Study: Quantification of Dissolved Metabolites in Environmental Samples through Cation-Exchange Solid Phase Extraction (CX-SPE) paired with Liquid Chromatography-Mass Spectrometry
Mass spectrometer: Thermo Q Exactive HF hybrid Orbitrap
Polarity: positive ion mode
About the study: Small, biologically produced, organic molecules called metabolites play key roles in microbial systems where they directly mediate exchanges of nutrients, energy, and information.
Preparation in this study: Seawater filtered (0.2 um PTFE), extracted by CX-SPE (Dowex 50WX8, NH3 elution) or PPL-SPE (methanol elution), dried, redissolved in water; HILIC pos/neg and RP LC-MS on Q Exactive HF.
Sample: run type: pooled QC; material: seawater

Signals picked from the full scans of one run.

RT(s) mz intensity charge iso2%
175 258.087 4.5e5 - -
175 96.045 2.8e5 1 -
175 397.974 2.7e5 - -
175 97.040 1.7e5 - -
175 185.945 1.2e5 - -
175 678.997 1.1e5 - -
176 75.056 2.8e5 - -
179 69.045 1.7e5 - -
183 167.093 3.7e5 - -
186 120.056 2.1e5 1 -
190 100.113 1.4e5 - -
192 105.045 1.3e5 - -
194 239.175 2.9e5 - -
199 75.056 2.5e5 - -
201 139.050 1.2e5 - -
203 140.082 2.0e5 - -
205 97.077 1.9e5 - -
208 88.076 2.5e5 - -
210 150.078 2.5e6 1 -
211 121.040 1.5e5 - -
211 458.111 1.1e5 - -
211 310.045 1.1e5 - -
212 120.056 2.6e5 - -
218 93.041 1.8e5 - -
219 153.074 1.0e6 1 -
220 171.084 1.5e6 1 -
220 88.076 2.4e5 - -
225 124.040 7.7e5 1 -
226 252.109 3.9e5 1 -
227 75.056 3.0e5 - -
228 136.062 1.6e5 - -
234 166.123 6.1e6 1 -
234 121.065 1.2e6 1 -
234 150.113 7.8e5 1 -
234 111.092 3.5e5 - -
234 103.055 1.3e5 - -
234 91.055 1.2e5 - -
234 474.158 1.1e5 - -
236 116.071 1.5e6 1 -
237 105.045 1.4e5 - -
247 110.060 1.2e5 - -
255 75.056 2.6e5 - -
256 88.076 3.9e5 1 -
264 105.045 1.4e5 - -
268 272.970 2.0e5 - -
275 130.159 3.8e5 - -
276 93.022 2.0e5 - -
291 444.380 1.8e5 - -
295 232.154 2.9e6 1 1
295 268.104 7.7e5 1 -
295 273.089 3.7e5 1 -
298 130.159 2.5e5 - -
299 75.056 2.8e5 - -
303 423.183 4.5e5 - -
305 96.045 7.4e6 1 -
305 136.062 3.0e6 1 -
305 441.271 1.9e5 - -
309 105.045 1.4e5 - -
317 678.997 1.2e5 - -
320 91.030 3.4e5 - -
321 180.109 5.4e5 - -
321 383.218 3.3e5 - -
321 257.153 2.6e5 - -
321 276.196 2.4e5 - -
323 107.967 5.1e5 - -
323 400.244 1.9e5 1 -
323 404.033 1.9e5 1 -
323 530.143 1.7e5 1 -
324 319.055 3.9e5 1 5
326 250.988 3.1e6 - -
326 313.176 1.4e5 1 -
326 269.035 1.3e5 - -
326 228.123 1.2e5 - -
327 265.004 2.9e5 - -
327 268.014 1.7e5 - -
328 117.114 9.0e5 - -
329 166.086 4.6e5 1 -
330 120.081 4.5e5 1 -
330 166.080 1.1e5 - -
331 105.045 1.3e5 - -
331 128.131 1.2e5 - -
332 174.137 1.6e5 1 -
340 105.045 1.2e5 - -
346 105.045 1.5e5 - -
354 105.045 1.4e5 - -
354 87.092 2.2e6 - -
354 111.092 1.0e6 - -
354 101.071 9.6e5 - -
354 73.077 8.3e5 - -
354 97.077 5.6e5 - -
354 85.077 4.9e5 - -
354 113.108 2.6e5 - -
354 412.390 2.4e5 - -
354 274.274 2.4e5 - -
354 129.102 2.2e5 - -
354 99.092 2.0e5 - -
354 103.087 1.7e5 - -
354 140.082 1.5e5 - -
354 136.087 1.4e5 - -
354 115.087 1.3e5 - -
